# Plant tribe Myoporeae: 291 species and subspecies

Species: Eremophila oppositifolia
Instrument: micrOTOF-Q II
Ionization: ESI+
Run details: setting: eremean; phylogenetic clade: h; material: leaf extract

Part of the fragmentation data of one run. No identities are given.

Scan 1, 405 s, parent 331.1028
m/e:
71.0112 79.0521 81.0735 91.0531 103.0532 109.0657 119.0506 131.0500 132.0536 137.0575 165.0540
I:
0.056 0.049 0.053 0.092 0.117 0.113 0.043 1.000 0.080 0.100 0.044

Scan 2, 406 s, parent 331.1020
m/e:
81.0685 91.0535 103.0544 109.0645 119.0488 131.0485 132.0527 137.0602 165.0562
I:
0.095 0.076 0.137 0.112 0.080 1.000 0.107 0.072 0.062

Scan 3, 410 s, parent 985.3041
m/e:
131.0464 132.0524 147.0452 165.0555 183.0668 251.8582 267.0997 276.1400 293.0992 295.0932 313.1044 313.2258 314.1103 327.1536 331.1155 331.2809 332.1202 332.1792 457.1768 475.1570 493.1646 493.9934 494.1705 494.3174 495.1840 740.3452
I:
0.291 0.085 0.053 0.152 0.082 0.053 0.055 0.067 0.105 0.131 0.946 0.076 0.155 0.057 0.857 0.054 0.207 0.081 0.066 0.068 1.000 0.053 0.202 0.081 0.106 0.056

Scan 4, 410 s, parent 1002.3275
m/e:
131.0475 165.0552 313.1035 314.1019 315.1042 331.1178 332.1186 479.4720 493.1691 494.1696 510.1951 510.2473 821.9661
I:
0.208 0.078 0.690 0.077 0.046 1.000 0.184 0.045 0.203 0.081 0.075 0.046 0.049

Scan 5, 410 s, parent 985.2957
m/e:
131.0470 147.0408 149.0563 165.0548 183.0641 295.0944 313.1075 313.1910 314.1042 331.1167 332.1221 455.1389 475.1618 476.1411 493.1669 494.1708 494.2619 495.1940 985.3041
I:
0.433 0.057 0.107 0.220 0.192 0.066 1.000 0.062 0.289 0.800 0.164 0.069 0.085 0.056 0.973 0.259 0.075 0.069 0.258

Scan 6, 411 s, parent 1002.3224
m/e:
131.0519 165.0499 313.1058 314.1081 331.1157 332.1209 493.1636 494.1772 510.2008 512.2096
I:
0.083 0.077 0.585 0.113 1.000 0.189 0.318 0.078 0.074 0.050

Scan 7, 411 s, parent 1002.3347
m/e:
131.0472 165.0521 313.1080 314.1017 331.1171 332.1213 493.1747 494.1719 510.1775 511.2180
I:
0.182 0.082 0.568 0.072 1.000 0.145 0.275 0.051 0.133 0.052

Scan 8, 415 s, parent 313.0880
m/e:
91.0526 103.0538 131.0490 132.0519
I:
0.083 0.226 1.000 0.118

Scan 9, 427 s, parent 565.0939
m/e:
81.0292 85.0272 86.0312 97.0266 105.0240 109.0294 127.0384 145.0504 149.0886 159.0344 163.0375 163.0737 167.1356 177.0545 182.1214 271.2212 317.0648 317.1595 318.0704 322.1378
I:
0.054 0.112 0.070 0.053 0.061 0.131 0.183 0.063 0.072 0.127 0.052 0.057 0.052 0.115 0.055 0.057 1.000 0.060 0.251 0.056

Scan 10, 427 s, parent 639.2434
m/e:
97.0274 131.0447 161.1443 163.0357 177.0562 178.0561 179.1437 207.1373 208.1398 217.0441 235.0632 253.0728 254.0745 303.2515 321.1363 339.1226 459.1805
I:
1.000 0.088 0.084 0.095 0.220 0.074 0.049 0.382 0.071 0.145 0.299 0.345 0.092 0.068 0.055 0.052 0.063

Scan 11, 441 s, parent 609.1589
m/e:
85.0281 129.0575 145.0476 147.0647 163.0379 177.0545 178.0704 205.1625 233.1598 283.1526 301.0694 302.0780 339.1097 413.1024
I:
0.113 0.122 0.045 0.052 0.066 0.161 0.061 0.044 0.050 0.046 1.000 0.199 0.065 0.051

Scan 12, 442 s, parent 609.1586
m/e:
71.0495 85.0279 111.0466 159.1123 177.0511 181.0936 301.0695 301.1721 302.0815 302.1544
I:
0.056 0.086 0.043 0.049 0.119 0.049 1.000 0.135 0.135 0.049

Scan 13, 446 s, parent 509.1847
m/e:
147.0415 163.0381 164.0461 177.0545 181.0470 185.1171 207.0723 307.0778 325.0879 326.0836 329.0629 339.1187 429.1425
I:
0.048 1.000 0.059 0.251 0.045 0.101 0.070 0.101 0.143 0.049 0.048 0.079 0.040

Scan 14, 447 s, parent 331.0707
m/e:
81.0705 91.0552 99.0449 103.0527 121.0331 123.0470 131.0484 132.0614 135.0837 137.0569 139.1124 149.0970 165.0517 197.1260 201.1267
I:
0.065 0.049 0.141 0.136 0.057 0.047 1.000 0.105 0.072 0.071 0.049 0.091 0.048 0.052 0.061

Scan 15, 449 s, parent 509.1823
m/e:
131.0478 163.0386 164.0421 169.1083 177.0563 181.0501 185.1221 297.0324 304.0917 307.0824 307.1472 308.0797 325.0916 339.1081
I:
0.079 1.000 0.183 0.050 0.206 0.086 0.115 0.045 0.045 0.074 0.058 0.043 0.100 0.047

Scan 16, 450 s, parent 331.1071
m/e:
69.0295 71.0137 79.0536 81.0707 91.0552 103.0561 107.0464 109.0606 121.0256 121.1040 123.0729 131.0493 132.0532 133.1002 137.0573 147.0450 149.0894 153.0816 165.0492 183.0658 184.0766 209.1570 220.1747 237.1476 315.0517
I:
0.086 0.127 0.063 0.064 0.113 0.127 0.063 0.134 0.083 0.070 0.059 1.000 0.173 0.073 0.092 0.056 0.142 0.056 0.066 0.090 0.061 0.097 0.054 0.067 0.066

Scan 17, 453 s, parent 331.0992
m/e:
71.0124 103.0530 123.0368 131.0484 132.0504 137.0600 165.0522
I:
0.072 0.228 0.054 1.000 0.142 0.042 0.053

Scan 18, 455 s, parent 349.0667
m/e:
77.0383 103.0542 109.0570 131.0487 132.0540 137.0566 147.0425 173.1366 183.0239
I:
0.071 0.143 0.042 1.000 0.161 0.049 0.045 0.044 0.049

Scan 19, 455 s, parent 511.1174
m/e:
77.0377 82.0695 85.0295 97.0283 99.0453 103.0545 127.0357 131.0488 132.0483 145.0483 149.0624 155.0276 163.0407 177.0525 183.0151 189.1278 202.0350 207.0381 241.0324 254.1411
I:
0.044 0.050 0.080 0.060 0.223 0.093 0.050 1.000 0.134 0.073 0.093 0.057 0.097 0.098 0.057 0.054 0.045 0.041 0.044 0.046

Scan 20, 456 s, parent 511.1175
m/e:
85.0296 99.0426 99.0810 103.0534 127.0413 131.0484 132.0506 149.0576 165.0494 177.0563 185.0182 219.0392 281.2487
I:
0.070 0.134 0.049 0.132 0.106 1.000 0.090 0.082 0.046 0.103 0.056 0.046 0.049

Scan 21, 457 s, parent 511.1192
m/e:
85.0250 97.0279 99.0432 103.0538 127.0404 131.0481 132.0534 149.0558 155.0274 163.0421 165.0493 177.0519 185.0124 331.2349
I:
0.084 0.049 0.184 0.075 0.049 1.000 0.089 0.103 0.055 0.048 0.043 0.072 0.057 0.048

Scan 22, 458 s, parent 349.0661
m/e:
91.0494 103.0551 119.0474 131.0486 132.0483
I:
0.042 0.272 0.056 1.000 0.117

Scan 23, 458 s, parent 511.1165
m/e:
81.0384 99.0428 103.0496 127.0502 131.0499 132.0547 145.0406 149.0682 155.0193 163.0414 177.0584 183.0167 193.0446 201.0317 203.2085 219.0451 253.0853
I:
0.092 0.229 0.077 0.095 1.000 0.069 0.087 0.109 0.074 0.063 0.090 0.079 0.049 0.057 0.052 0.052 0.067

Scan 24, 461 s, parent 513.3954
m/e:
99.0414 99.0924 109.0990 120.0871 121.1018 121.1367 133.0976 147.1927 161.1279 163.1480 163.1957 177.0570 203.1783 204.1768 221.1880 222.1899 241.1768 293.1412 311.1513 343.1625
I:
0.054 0.044 0.063 0.072 0.049 0.049 0.079 0.054 0.109 0.135 0.067 0.131 1.000 0.309 0.753 0.212 0.051 0.063 0.050 0.044

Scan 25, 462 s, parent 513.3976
m/e:
121.0975 147.1153 149.0939 161.1321 163.1528 165.1327 177.0537 181.0823 203.1776 204.1849 221.1889 222.1872 281.2000 325.1216
I:
0.069 0.063 0.069 0.140 0.055 0.046 0.070 0.044 1.000 0.200 0.635 0.115 0.050 0.048

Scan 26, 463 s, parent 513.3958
m/e:
119.0860 143.0985 149.0961 161.1292 163.1497 167.1021 175.1388 177.0851 181.0797 203.1779 204.1785 205.1271 221.1900 222.1952 223.2081 293.1537
I:
0.055 0.056 0.071 0.221 0.171 0.085 0.088 0.052 0.070 1.000 0.309 0.062 0.962 0.232 0.092 0.058

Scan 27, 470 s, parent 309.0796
m/e:
83.0462 93.0757 117.0304 135.0388 135.0616 145.0282 151.0825 163.0398 164.0417 177.0531
I:
0.124 0.055 0.074 0.087 0.058 0.209 0.055 1.000 0.097 0.099

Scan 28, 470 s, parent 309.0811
m/e:
95.0831 111.0493 117.0297 135.0414 145.0296 163.0379 164.0391 165.0906 219.0725 251.0948
I:
0.042 0.042 0.050 0.052 0.120 1.000 0.177 0.046 0.040 0.040

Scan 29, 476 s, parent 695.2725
m/e:
95.0827 97.0270 113.0607 167.0331 168.0347 177.0542 178.0518 207.0616 207.1374 208.1420 225.1493 245.0775 273.0721 291.0847 292.0846 309.0920 310.0981 339.1058 341.1349
I:
0.041 0.275 0.043 0.635 0.103 0.663 0.053 0.061 0.194 0.056 0.061 0.069 0.086 1.000 0.210 0.445 0.132 0.063 0.046

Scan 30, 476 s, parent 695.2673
m/e:
97.0281 167.0339 168.0424 177.0553 178.0596 207.1378 208.1347 245.0858 273.0737 291.0870 292.0901 309.0960 310.1072
I:
0.274 0.711 0.070 0.717 0.075 0.258 0.057 0.073 0.074 1.000 0.173 0.396 0.062

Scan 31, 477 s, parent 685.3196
m/e:
81.0692 97.0281 98.0303 115.0390 116.0399 149.0949 159.0850 167.1076 173.1792 177.0501 189.1328 207.1364 208.1405 217.1240 225.1487 245.1179 246.1146 263.1264 264.1273 281.1342 281.2156 282.1411 299.1474 300.1513 301.1474 307.0531 443.1972 461.2055
I:
0.080 0.729 0.096 1.000 0.082 0.163 0.048 0.185 0.065 0.093 0.084 0.715 0.079 0.158 0.117 0.230 0.065 0.818 0.161 0.584 0.072 0.066 0.604 0.179 0.060 0.055 0.057 0.068

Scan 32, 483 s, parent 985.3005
m/e:
81.0317 137.0611 145.0445 147.0441 165.0537 181.1030 183.0650 261.0891 279.1002 281.0658 329.1258 423.1366 443.1504 461.1537 462.1520 587.1891 623.1646 625.2008 626.1958 643.2173 644.2368 661.2029 661.2760 787.2578 787.3397 788.2567 805.2464 823.2784
I:
0.098 0.286 0.108 0.168 1.000 0.093 0.379 0.216 0.097 0.106 0.109 0.123 0.183 0.442 0.126 0.102 0.092 0.299 0.131 0.523 0.163 0.106 0.111 0.139 0.094 0.118 0.405 0.135

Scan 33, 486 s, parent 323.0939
m/e:
89.0377 111.0537 117.0363 122.1081 135.0807 145.0271 146.0314 149.0673 163.0399 171.1309 177.0550 178.0600 288.1848
I:
0.043 0.055 0.098 0.054 0.049 0.470 0.095 0.082 0.146 0.042 1.000 0.136 0.055

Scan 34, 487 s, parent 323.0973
m/e:
89.0472 117.0323 145.0272 146.0310 163.0396 177.0552 178.0560
I:
0.042 0.099 0.445 0.044 0.056 1.000 0.183

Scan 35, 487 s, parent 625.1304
m/e:
163.0418 177.0540 178.0553 196.0634 287.0540 288.0585 301.0656 301.1251 302.0750 312.1815 321.0919 339.1075 505.2076 625.1215
I:
0.059 0.652 0.066 0.050 1.000 0.179 0.214 0.095 0.050 0.056 0.089 0.107 0.051 0.157

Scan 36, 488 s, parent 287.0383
m/e:
68.9979 81.0658 109.0509 111.0408 119.0901 133.1146 135.1159 153.0180 181.1693 189.1529
I:
0.209 0.173 0.198 0.145 0.145 0.139 0.262 1.000 0.159 0.178

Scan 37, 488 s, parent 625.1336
m/e:
124.0535 147.0569 163.0362 163.0857 177.0524 178.0543 287.0516 287.1791 288.0576 301.0617 339.1004
I:
0.051 0.041 0.048 0.041 0.767 0.067 1.000 0.041 0.109 0.200 0.071

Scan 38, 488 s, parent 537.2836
m/e:
83.0849 85.0283 87.0093 93.0682 95.0893 99.0384 107.0992 109.0307 109.0966 121.0995 123.1125 127.0359 135.1146 137.1306 137.1597 145.0470 147.1159 149.1340 159.0237 161.1322 187.1476 209.0656 215.1741 231.0441 266.1719 271.2423 272.2420 277.2666
I:
0.056 0.104 0.066 0.067 0.059 0.071 0.059 0.068 0.082 0.175 0.069 0.216 0.438 0.173 0.099 0.099 0.131 0.054 0.074 0.110 0.127 0.059 0.131 0.120 0.067 1.000 0.197 0.065

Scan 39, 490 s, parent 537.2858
m/e:
85.0251 95.0833 99.0418 105.0178 107.0812 109.0281 109.0991 121.1072 123.1147 124.1189 127.0369 133.0992 135.1164 136.1234 137.1364 145.0491 149.1305 159.0236 161.1438 173.1447 175.1484 187.1452 215.1775 227.1751 231.0533 271.2416 272.2424 289.2487
I:
0.096 0.058 0.048 0.082 0.055 0.051 0.066 0.068 0.069 0.041 0.254 0.045 0.293 0.049 0.074 0.157 0.159 0.079 0.061 0.058 0.098 0.069 0.116 0.048 0.099 1.000 0.320 0.079

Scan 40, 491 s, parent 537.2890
m/e:
85.0271 95.0827 105.0185 107.0865 109.0245 109.0971 119.0855 121.1037 123.1153 127.0370 133.0982 135.1173 137.1316 145.0458 149.1279 159.0230 161.1335 162.1353 173.1258 175.1477 189.1579 201.1601 215.1831 231.0490 271.2400 272.2418 273.2447 289.2587
I:
0.072 0.080 0.086 0.067 0.083 0.059 0.066 0.051 0.049 0.289 0.075 0.466 0.282 0.172 0.104 0.075 0.072 0.060 0.067 0.101 0.067 0.181 0.134 0.081 1.000 0.257 0.054 0.098

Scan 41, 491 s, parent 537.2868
m/e:
81.0721 85.0275 87.0069 97.0258 97.1000 105.0173 107.0845 121.1025 127.0378 133.1052 135.1183 137.1281 145.0519 147.1153 149.1090 149.1341 159.0329 161.1439 175.1472 187.1459 201.1602 215.1761 229.1956 231.0533 271.2410 272.2393 289.2512 290.2539
I:
0.089 0.054 0.059 0.049 0.052 0.081 0.053 0.046 0.244 0.045 0.258 0.116 0.081 0.053 0.040 0.053 0.057 0.050 0.046 0.102 0.063 0.043 0.087 0.067 1.000 0.233 0.064 0.042

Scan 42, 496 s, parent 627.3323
m/e:
95.0860 105.0670 148.0566 149.1284 177.0548 178.0530 191.1781 195.0607 203.1690 271.2402 272.2390 272.2887 287.0460 288.0524 311.1461 317.0582 318.1027 322.1749 339.1056 445.3493
I:
0.042 0.055 0.061 0.068 1.000 0.166 0.044 0.043 0.043 0.341 0.051 0.054 0.097 0.095 0.046 0.178 0.043 0.040 0.192 0.040

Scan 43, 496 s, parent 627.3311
m/e:
177.0545 178.0571 195.0648 271.2421 272.2406 339.1052 340.1081
I:
1.000 0.083 0.065 0.234 0.064 0.273 0.054

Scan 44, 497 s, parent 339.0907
m/e:
81.0339 137.0576 145.0258 146.0441 161.0708 177.0541 178.0589 251.1117 311.1476
I:
0.138 0.076 0.231 0.042 0.047 1.000 0.096 0.057 0.041

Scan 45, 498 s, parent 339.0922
m/e:
69.0328 81.0309 85.0254 107.0936 109.0270 137.0602 145.0273 149.0752 177.0540 178.0547 219.0956 248.0982 251.1006 263.1972 292.1004 321.1038
I:
0.046 0.134 0.066 0.056 0.074 0.108 0.459 0.043 1.000 0.187 0.042 0.044 0.057 0.045 0.050 0.043

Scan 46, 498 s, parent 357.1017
m/e:
120.0926 145.0288 177.0547 178.0558 195.0774 251.1428 321.0974
I:
0.042 0.279 1.000 0.124 0.045 0.043 0.062

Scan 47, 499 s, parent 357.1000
m/e:
109.0254 145.0270 146.0318 177.0538 178.0575 195.1104 305.1643
I:
0.051 0.323 0.047 1.000 0.101 0.057 0.042

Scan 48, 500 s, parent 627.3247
m/e:
177.0535 178.0589 271.2404 272.2464 339.1084
I:
1.000 0.121 0.252 0.065 0.167

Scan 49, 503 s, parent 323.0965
m/e:
95.0828 107.0452 145.0274 163.0363 177.0522 178.0568 187.1488 222.1554
I:
0.048 0.077 0.304 0.053 1.000 0.135 0.043 0.041

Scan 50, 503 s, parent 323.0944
m/e:
83.0467 85.0273 137.0607 145.0270 146.0340 163.0586 177.0550 178.0578
I:
0.079 0.042 0.063 0.326 0.053 0.061 1.000 0.189

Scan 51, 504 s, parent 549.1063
m/e:
85.0313 87.0092 99.0482 109.0259 127.0366 177.0546 181.0826 301.0686 302.0733 337.1630 340.0891
I:
0.083 0.070 0.078 0.101 0.158 0.059 0.064 1.000 0.201 0.050 0.061
